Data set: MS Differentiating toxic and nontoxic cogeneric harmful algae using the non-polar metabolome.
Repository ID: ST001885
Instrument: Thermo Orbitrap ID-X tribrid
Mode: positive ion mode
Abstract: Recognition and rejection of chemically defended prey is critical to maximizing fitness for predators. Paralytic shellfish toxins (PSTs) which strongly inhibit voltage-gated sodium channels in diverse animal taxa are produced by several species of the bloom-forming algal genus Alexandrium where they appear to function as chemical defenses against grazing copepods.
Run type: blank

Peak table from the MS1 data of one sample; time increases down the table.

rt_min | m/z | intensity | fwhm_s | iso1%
1.51 | 488.322 | 9.2e4 | 3 | -
1.51 | 754.505 | 9.1e4 | 6 | 93
1.51 | 545.380 | 8.4e4 | 4 | -
1.51 | 842.558 | 6.9e4 | 6 | 87
1.51 | 582.392 | 5.2e4 | 4 | -
1.51 | 514.395 | 4.9e4 | 2 | -
1.52 | 501.317 | 3.3e5 | 3 | -
1.52 | 457.280 | 2.5e5 | 3 | -
1.52 | 530.369 | 2.1e5 | 3 | 33
1.52 | 495.236 | 1.1e5 | 3 | -
1.52 | 516.353 | 9.1e4 | 3 | -
1.52 | 710.479 | 6.8e4 | 4 | 92
1.52 | 384.311 | 6.7e4 | 4 | -
1.52 | 478.235 | 5.8e4 | 3 | -
1.52 | 228.269 | 5.5e4 | 4 | -
1.52 | 652.403 | 5.2e4 | 16 | -
1.53 | 365.136 | 2.4e5 | 4 | 24
1.53 | 374.326 | 1.5e5 | 3 | -
1.53 | 515.333 | 8.5e4 | 3 | -
1.53 | 300.290 | 6.6e4 | 3 | -
1.53 | 886.584 | 5.4e4 | 6 | -
1.53 | 512.395 | 5.4e4 | 15 | -
1.54 | 163.075 | 2.3e5 | 3 | -
1.54 | 430.259 | 1.9e5 | 3 | 31
1.54 | 343.154 | 1.8e5 | 3 | -
1.54 | 444.274 | 8.5e4 | 3 | -
1.55 | 740.456 | 5.2e4 | 21 | 32
1.56 | 437.374 | 3.5e5 | 3 | 27
1.56 | 312.230 | 3.3e5 | 3 | 15
1.56 | 357.147 | 1.8e5 | 6 | 21
1.56 | 211.109 | 1.8e5 | 3 | -
1.56 | 400.342 | 1.7e5 | 4 | 29
1.56 | 355.280 | 1.6e5 | 3 | -
1.56 | 718.437 | 1.4e5 | 3 | -
1.56 | 690.406 | 1.2e5 | 2 | 40
1.56 | 376.357 | 1.2e5 | 4 | -
1.56 | 524.479 | 9.8e4 | 3 | 27
1.56 | 482.432 | 9.7e4 | 3 | -
1.56 | 695.361 | 8.9e4 | 3 | 23
1.56 | 538.494 | 7.0e4 | 3 | 31
1.56 | 442.389 | 6.9e4 | 5 | 32
1.56 | 340.261 | 5.6e4 | 3 | -
1.56 | 800.604 | 5.2e4 | 3 | -
1.57 | 374.342 | 3.4e5 | 3 | 22
1.57 | 501.409 | 3.0e5 | 6 | 32
1.57 | 716.516 | 2.3e5 | 4 | 37
1.57 | 280.264 | 2.2e5 | 3 | 13
1.57 | 343.332 | 2.0e5 | 3 | 14
1.57 | 272.295 | 2.0e5 | 3 | 15
1.57 | 487.393 | 2.0e5 | 5 | 31
1.57 | 515.424 | 1.6e5 | 6 | 29
1.57 | 460.342 | 9.6e4 | 3 | 32
1.57 | 579.398 | 6.8e4 | 3 | -
1.57 | 426.358 | 6.4e4 | 4 | -
1.57 | 425.135 | 5.9e4 | 6 | -
1.57 | 693.458 | 5.7e4 | 2 | 43
1.57 | 818.620 | 5.0e4 | 5 | -
1.58 | 788.573 | 3.0e5 | 4 | 49
1.58 | 413.230 | 1.0e5 | 3 | -
1.58 | 500.335 | 9.5e4 | 3 | 30
1.58 | 514.350 | 8.3e4 | 3 | -
1.58 | 795.544 | 7.6e4 | 4 | -
1.58 | 468.405 | 6.3e4 | 4 | 49
1.58 | 458.288 | 5.9e4 | 3 | -
1.58 | 372.347 | 4.9e4 | 3 | -
1.59 | 323.342 | 6.8e4 | 4 | -
1.59 | 542.426 | 4.9e4 | 4 | -
1.60 | 358.201 | 1.3e5 | 3 | -
1.60 | 313.143 | 5.4e4 | 3 | -
1.61 | 355.224 | 2.0e5 | 3 | 20
1.61 | 862.610 | 1.4e5 | 4 | 53
1.61 | 456.345 | 1.4e5 | 3 | 20
1.61 | 258.279 | 6.9e4 | 3 | -
1.61 | 315.011 | 6.0e4 | 3 | -
1.62 | 296.258 | 1.8e5 | 8 | 23
1.62 | 442.329 | 1.6e5 | 3 | 21
1.62 | 442.259 | 1.1e5 | 7 | -
1.62 | 637.440 | 7.8e4 | 3 | 41
1.63 | 341.316 | 1.2e5 | 6 | -
1.63 | 383.363 | 8.6e4 | 4 | -
1.63 | 397.379 | 5.3e4 | 8 | -
1.63 | 625.403 | 9.6e4 | 3 | 48
1.64 | 614.484 | 5.2e4 | 11 | -
1.65 | 421.233 | 5.0e5 | 3 | 17
1.65 | 514.387 | 3.3e5 | 3 | 31
1.65 | 299.162 | 3.0e5 | 3 | 19
1.65 | 443.288 | 2.5e5 | 3 | -
1.65 | 440.268 | 2.4e5 | 3 | 23
1.65 | 458.325 | 6.7e4 | 5 | -
1.65 | 457.304 | 6.5e4 | 3 | -
1.65 | 383.204 | 6.2e4 | 5 | -
1.65 | 467.205 | 5.3e4 | 3 | -
1.65 | 445.223 | 5.1e4 | 3 | -
1.66 | 498.445 | 1.1e5 | 3 | -
1.66 | 836.594 | 1.0e5 | 3 | 47
1.66 | 814.619 | 7.1e4 | 4 | 48
1.66 | 629.434 | 6.3e4 | 4 | -
1.66 | 801.607 | 5.2e4 | 3 | -
1.66 | 449.327 | 4.9e4 | 3 | 64
1.67 | 792.568 | 2.2e5 | 3 | 47
1.67 | 796.542 | 1.1e5 | 3 | -
1.67 | 272.295 | 9.3e4 | 3 | -
1.67 | 352.321 | 8.7e4 | 11 | 18
1.67 | 448.327 | 6.4e4 | 12 | -
1.67 | 800.604 | 6.3e4 | 7 | -
1.67 | 556.406 | 4.9e4 | 2 | -
1.68 | 748.542 | 4.9e5 | 3 | 37
1.68 | 708.489 | 1.4e5 | 6 | 43
1.68 | 752.516 | 1.3e5 | 7 | -
1.68 | 489.357 | 8.4e4 | 3 | -
1.68 | 397.201 | 6.7e4 | 4 | -
1.68 | 433.332 | 6.6e4 | 3 | 55
1.68 | 853.586 | 5.9e4 | 4 | -
1.68 | 376.306 | 5.6e4 | 2 | -
1.68 | 319.284 | 5.1e4 | 3 | -
1.69 | 846.615 | 2.8e5 | 4 | 44
1.69 | 664.463 | 2.6e5 | 4 | 28
1.69 | 774.558 | 2.4e5 | 4 | 39
1.69 | 354.984 | 1.9e5 | 3 | -
1.69 | 416.268 | 5.2e4 | 3 | -
1.69 | 732.547 | 5.2e4 | 3 | -
1.70 | 620.437 | 3.0e5 | 4 | 33
1.70 | 688.521 | 7.9e4 | 3 | -
1.70 | 502.316 | 5.4e4 | 11 | -
1.70 | 840.568 | 5.3e4 | 6 | -
1.70 | 382.379 | 5.1e4 | 3 | -
1.70 | 712.521 | 5.0e4 | 3 | -
1.71 | 576.411 | 3.6e5 | 4 | 33
1.71 | 347.219 | 2.7e5 | 3 | -
1.71 | 600.468 | 2.2e5 | 5 | 42
1.71 | 644.495 | 1.2e5 | 3 | -
1.71 | 434.323 | 6.0e4 | 2 | -
1.71 | 330.337 | 5.2e4 | 11 | -
1.71 | 226.952 | 5.1e4 | 7 | -
1.72 | 532.384 | 3.7e5 | 3 | 26
1.72 | 516.390 | 1.4e5 | 3 | -
1.72 | 533.383 | 1.3e5 | 5 | -
1.72 | 371.316 | 1.2e5 | 60 | -
1.72 | 511.384 | 1.1e5 | 4 | -
1.72 | 575.430 | 7.0e4 | 3 | -
1.72 | 460.294 | 6.4e4 | 2 | -
1.73 | 495.333 | 4.9e5 | 3 | 27
1.73 | 488.358 | 4.3e5 | 3 | 23
1.73 | 472.363 | 2.5e5 | 3 | -
1.73 | 229.227 | 1.8e5 | 4 | -
1.73 | 552.354 | 1.6e5 | 3 | -
1.73 | 577.392 | 6.7e4 | 3 | -
1.74 | 489.340 | 4.5e5 | 3 | -
1.74 | 444.332 | 4.2e5 | 3 | -
1.74 | 400.306 | 3.7e5 | 3 | 25
1.74 | 467.358 | 3.5e5 | 3 | 21
1.74 | 428.337 | 3.2e5 | 4 | 28
1.74 | 525.344 | 2.3e5 | 3 | -
1.74 | 920.652 | 8.9e4 | 4 | 70
1.74 | 283.175 | 7.3e4 | 5 | -
1.75 | 510.436 | 2.9e5 | 4 | 46
1.75 | 384.311 | 2.9e5 | 3 | -
1.75 | 356.279 | 2.8e5 | 3 | -
1.75 | 173.449 | 2.7e5 | 4 | -
1.75 | 371.163 | 2.2e5 | 6 | -
1.75 | 417.261 | 2.0e5 | 3 | -
1.75 | 410.348 | 2.0e5 | 3 | -
1.75 | 482.405 | 1.6e5 | 3 | -
1.75 | 504.320 | 9.9e4 | 3 | -
1.75 | 355.368 | 9.6e4 | 3 | -
1.75 | 461.287 | 8.1e4 | 4 | -
1.75 | 454.374 | 7.8e4 | 3 | -
1.75 | 239.149 | 7.6e4 | 4 | -
1.75 | 674.411 | 7.4e4 | 5 | -
1.75 | 412.342 | 5.7e4 | 2 | -
1.75 | 408.368 | 4.9e5 | 4 | 20
1.75 | 452.395 | 2.5e5 | 4 | -
1.75 | 366.321 | 2.3e5 | 4 | -
1.75 | 373.235 | 2.2e5 | 3 | -
1.75 | 195.123 | 1.7e5 | 3 | -
1.75 | 326.355 | 1.4e5 | 2 | -
1.75 | 1851.450 | 8.6e4 | 5 | -
1.75 | 247.227 | 6.7e4 | 3 | -
1.75 | 298.274 | 6.5e4 | 2 | -
1.75 | 220.935 | 6.1e4 | 10 | -
1.76 | 173.448 | 3.2e5 | 3 | -
1.76 | 394.353 | 2.3e5 | 3 | -
1.76 | 438.379 | 2.1e5 | 4 | -
1.76 | 392.374 | 1.7e5 | 4 | -
1.76 | 583.393 | 1.4e5 | 4 | -
1.76 | 322.295 | 1.2e5 | 2 | -
1.76 | 756.547 | 1.1e5 | 4 | -
1.76 | 548.346 | 1.1e5 | 3 | -
1.76 | 524.452 | 1.1e5 | 3 | -
1.76 | 624.468 | 6.5e4 | 9 | -
1.76 | 344.226 | 5.8e4 | 3 | -
1.77 | 364.342 | 2.0e5 | 3 | -
1.77 | 592.373 | 1.2e5 | 3 | -
1.77 | 496.421 | 1.1e5 | 3 | -
1.77 | 229.216 | 9.1e4 | 3 | -
1.77 | 439.150 | 7.6e4 | 6 | -
1.77 | 312.337 | 7.4e4 | 2 | -
1.78 | 355.284 | 1.8e5 | 6 | -
1.78 | 636.399 | 1.5e5 | 3 | -
1.78 | 461.345 | 1.0e5 | 4 | -
1.78 | 350.327 | 9.1e4 | 4 | -
1.78 | 461.273 | 6.4e4 | 17 | -
1.78 | 370.332 | 6.1e4 | 17 | -
1.79 | 904.657 | 2.9e5 | 4 | 39
1.79 | 453.840 | 2.2e5 | 5 | -
1.79 | 194.118 | 1.7e5 | 25 | 22
1.79 | 501.409 | 1.2e5 | 5 | -
1.79 | 529.440 | 1.1e5 | 7 | 41
1.79 | 680.425 | 1.0e5 | 3 | -
1.79 | 724.452 | 6.7e4 | 3 | -
1.80 | 832.600 | 2.5e5 | 4 | 48
1.80 | 878.605 | 2.4e5 | 3 | 62
1.80 | 515.424 | 2.1e5 | 6 | -
1.80 | 414.183 | 1.7e5 | 3 | -
1.80 | 580.442 | 1.0e5 | 5 | -
1.80 | 384.347 | 8.4e4 | 4 | -
1.80 | 339.337 | 8.3e4 | 6 | -
1.80 | 911.628 | 6.8e4 | 3 | -
1.80 | 448.319 | 5.8e4 | 2 | 60
1.80 | 440.410 | 5.7e4 | 4 | -
1.81 | 338.353 | 3.7e5 | 3 | 19
1.81 | 456.230 | 2.2e5 | 2 | 25
1.81 | 369.125 | 1.2e5 | 3 | -
1.81 | 520.421 | 9.9e4 | 3 | -
1.81 | 470.245 | 9.1e4 | 3 | 42
1.81 | 426.394 | 8.9e4 | 3 | -
1.81 | 978.694 | 7.3e4 | 6 | -
1.81 | 355.332 | 5.1e4 | 4 | -
1.82 | 300.992 | 5.1e5 | 3 | 13
1.82 | 371.363 | 1.1e5 | 3 | -
1.82 | 492.390 | 1.1e5 | 3 | -
1.82 | 536.416 | 9.2e4 | 3 | -
1.82 | 476.395 | 8.3e4 | 3 | -
1.82 | 520.377 | 6.7e4 | 4 | -
1.82 | 524.361 | 6.3e4 | 2 | 47
1.82 | 815.623 | 5.4e4 | 7 | -
1.82 | 344.228 | 5.3e4 | 4 | -
1.82 | 388.254 | 4.9e4 | 3 | -
1.83 | 488.373 | 1.9e5 | 3 | 40
1.83 | 774.557 | 9.2e4 | 3 | -
1.83 | 487.353 | 8.1e4 | 3 | -
1.83 | 432.368 | 7.2e4 | 3 | -
1.83 | 257.259 | 6.5e4 | 3 | -
1.83 | 448.363 | 6.5e4 | 3 | -
1.83 | 714.296 | 5.9e4 | 3 | -
1.83 | 710.437 | 5.3e4 | 2 | -
1.84 | 730.531 | 1.8e5 | 3 | 41
1.84 | 365.247 | 1.2e5 | 3 | -
1.84 | 330.337 | 9.1e4 | 8 | -
1.84 | 498.865 | 8.5e4 | 3 | -
1.84 | 707.455 | 7.8e4 | 3 | -
1.84 | 502.348 | 7.4e4 | 3 | 71
1.84 | 239.225 | 5.9e4 | 9 | -
1.84 | 456.405 | 5.6e4 | 8 | -
1.85 | 686.505 | 3.1e5 | 3 | 30
1.85 | 942.636 | 1.3e5 | 4 | 69
1.85 | 663.429 | 1.2e5 | 2 | 27
1.85 | 480.335 | 1.2e5 | 2 | -
1.85 | 340.369 | 1.0e5 | 3 | -
1.85 | 986.662 | 7.8e4 | 4 | 50
1.85 | 414.358 | 6.2e4 | 7 | -
1.86 | 448.290 | 5.0e5 | 3 | 26
1.86 | 490.337 | 2.6e5 | 3 | 34
1.86 | 898.610 | 2.3e5 | 4 | 54
1.86 | 619.403 | 1.9e5 | 3 | 34
1.86 | 403.233 | 1.8e5 | 3 | 27
1.86 | 343.332 | 1.8e5 | 5 | -
1.86 | 425.215 | 1.4e5 | 3 | -
1.86 | 504.353 | 1.0e5 | 3 | 26
1.86 | 385.379 | 9.8e4 | 5 | -
1.86 | 560.379 | 7.0e4 | 4 | -
1.86 | 516.353 | 6.7e4 | 4 | -
1.86 | 604.406 | 5.0e4 | 3 | -
1.87 | 854.584 | 4.0e5 | 4 | 52
1.87 | 575.376 | 2.8e5 | 3 | 31
1.87 | 361.366 | 2.0e5 | 3 | -
1.87 | 688.521 | 2.0e5 | 6 | -
1.87 | 732.547 | 1.9e5 | 6 | -
1.87 | 298.274 | 1.2e5 | 6 | 20
1.87 | 280.264 | 1.2e5 | 4 | -
1.87 | 338.267 | 1.1e5 | 3 | -
1.87 | 372.347 | 9.9e4 | 4 | 33
1.87 | 762.558 | 7.6e4 | 3 | -
1.87 | 458.322 | 7.2e4 | 4 | 45
1.87 | 591.351 | 6.7e4 | 4 | -
1.87 | 692.494 | 6.5e4 | 4 | 61
1.87 | 640.500 | 6.5e4 | 2 | -
1.87 | 320.256 | 5.0e4 | 3 | -
1.87 | 531.350 | 3.9e5 | 3 | 25
1.87 | 490.366 | 1.8e5 | 3 | 55
1.87 | 596.473 | 1.7e5 | 3 | -
1.87 | 341.353 | 1.6e5 | 3 | 24
1.87 | 509.368 | 9.2e4 | 3 | -
1.87 | 610.489 | 5.4e4 | 3 | -
1.88 | 962.699 | 2.2e5 | 3 | 58
1.88 | 413.356 | 1.8e5 | 3 | -
1.88 | 552.447 | 1.5e5 | 3 | -
1.88 | 465.342 | 1.4e5 | 4 | -
1.88 | 674.505 | 1.3e5 | 3 | -
1.88 | 422.290 | 9.6e4 | 7 | 33
1.88 | 547.324 | 7.8e4 | 4 | -
1.88 | 718.531 | 7.7e4 | 3 | -
1.88 | 547.402 | 6.2e4 | 3 | -
1.88 | 1036.735 | 5.5e4 | 6 | 73
1.88 | 500.358 | 5.4e4 | 2 | -
1.88 | 777.577 | 5.1e4 | 7 | -
1.89 | 487.324 | 4.3e5 | 3 | 29
1.89 | 600.468 | 3.5e5 | 7 | -
1.89 | 890.641 | 2.3e5 | 3 | 48
1.89 | 482.861 | 1.5e5 | 4 | 68
1.89 | 479.424 | 1.4e5 | 4 | -
1.89 | 522.437 | 1.3e5 | 3 | -
1.89 | 349.178 | 9.4e4 | 6 | -
1.89 | 648.468 | 9.3e4 | 4 | 54
1.89 | 450.379 | 7.5e4 | 3 | -
1.89 | 464.337 | 7.1e4 | 7 | -
1.89 | 494.405 | 6.1e4 | 2 | -
1.90 | 508.421 | 3.7e5 | 3 | 19
1.90 | 418.353 | 3.2e5 | 6 | 27
1.90 | 493.440 | 2.0e5 | 4 | 46
1.90 | 395.277 | 1.4e5 | 5 | 25
1.90 | 604.442 | 1.4e5 | 4 | -
1.90 | 630.479 | 1.3e5 | 3 | 44
1.90 | 478.410 | 1.3e5 | 3 | -
1.90 | 390.321 | 9.9e4 | 3 | -
1.90 | 527.385 | 8.0e4 | 5 | 89
1.90 | 507.455 | 7.8e4 | 5 | 45
1.90 | 549.398 | 7.2e4 | 5 | 59
1.90 | 426.167 | 5.9e4 | 2 | -
1.90 | 514.377 | 5.1e4 | 6 | -
1.91 | 512.416 | 4.3e5 | 7 | -
1.91 | 556.442 | 4.3e5 | 7 | 28
1.91 | 350.290 | 3.5e5 | 3 | -
1.91 | 464.395 | 3.4e5 | 6 | 43
1.91 | 304.300 | 2.5e5 | 4 | 28
1.91 | 333.264 | 2.3e5 | 3 | -
1.91 | 542.426 | 1.9e5 | 4 | -
1.91 | 586.453 | 1.8e5 | 3 | 26
1.91 | 469.393 | 1.0e5 | 7 | -
1.91 | 373.295 | 6.8e4 | 8 | -
1.91 | 838.589 | 6.2e4 | 4 | -
1.91 | 882.615 | 5.0e4 | 5 | -
1.92 | 355.246 | 4.0e5 | 3 | 19
1.92 | 560.416 | 1.7e5 | 3 | 27
1.92 | 794.563 | 1.0e5 | 4 | -
1.92 | 474.358 | 8.5e4 | 3 | -
1.92 | 365.172 | 7.6e4 | 3 | -
1.92 | 365.248 | 7.1e4 | 3 | -
1.92 | 705.487 | 5.2e4 | 3 | 62
1.92 | 540.447 | 5.1e4 | 6 | -
1.93 | 786.536 | 4.7e5 | 3 | 50
1.93 | 498.400 | 2.0e5 | 3 | 28
1.93 | 290.269 | 9.9e4 | 60 | -
1.93 | 526.476 | 8.9e4 | 3 | -
1.93 | 683.474 | 8.6e4 | 3 | -
1.93 | 661.461 | 8.3e4 | 2 | -
1.93 | 743.469 | 6.3e4 | 4 | -
1.93 | 173.449 | 5.6e4 | 6 | -
1.94 | 729.454 | 2.9e5 | 3 | 28
1.94 | 574.431 | 2.7e5 | 3 | 27
1.94 | 242.284 | 2.6e5 | 3 | 14
1.94 | 364.342 | 1.9e5 | 5 | -
1.94 | 454.374 | 1.7e5 | 3 | 22
1.94 | 452.395 | 1.3e5 | 7 | 30
1.94 | 496.436 | 8.3e4 | 5 | -
1.94 | 498.452 | 6.0e4 | 5 | -
1.94 | 758.505 | 5.8e4 | 2 | -
1.94 | 381.340 | 5.7e4 | 9 | -
1.94 | 551.356 | 5.2e4 | 4 | -
1.95 | 530.405 | 5.1e5 | 3 | 27
1.95 | 399.358 | 2.9e5 | 3 | 28
1.95 | 424.363 | 2.7e5 | 8 | -
1.95 | 486.358 | 2.5e5 | 3 | 38
1.95 | 371.345 | 2.3e5 | 3 | -
1.95 | 516.389 | 2.0e5 | 3 | -
1.95 | 442.389 | 1.8e5 | 4 | 33
1.95 | 381.242 | 1.4e5 | 3 | -
1.95 | 750.536 | 1.3e5 | 4 | 44
1.95 | 507.329 | 1.1e5 | 3 | -
1.95 | 363.310 | 9.9e4 | 7 | -
1.95 | 319.284 | 9.6e4 | 4 | -
1.95 | 529.440 | 8.5e4 | 9 | -
1.95 | 966.694 | 7.3e4 | 6 | -
1.95 | 492.364 | 6.9e4 | 6 | -
1.95 | 470.420 | 6.0e4 | 10 | -
1.95 | 400.342 | 6.0e4 | 3 | -
1.95 | 424.897 | 4.9e4 | 13 | -
1.96 | 519.387 | 2.2e5 | 3 | 63
1.96 | 423.351 | 2.0e5 | 3 | -
1.96 | 410.348 | 1.5e5 | 3 | -
1.96 | 528.426 | 1.3e5 | 4 | -
1.96 | 510.452 | 1.1e5 | 4 | -
1.96 | 595.421 | 7.7e4 | 3 | -
1.96 | 441.321 | 6.6e4 | 3 | -
1.96 | 542.442 | 6.4e4 | 4 | -
1.96 | 385.178 | 6.2e4 | 6 | -
1.96 | 1094.777 | 6.2e4 | 4 | -
1.96 | 448.337 | 5.4e4 | 6 | -
1.96 | 1027.712 | 5.2e4 | 4 | 63
1.97 | 484.400 | 2.0e5 | 4 | 33
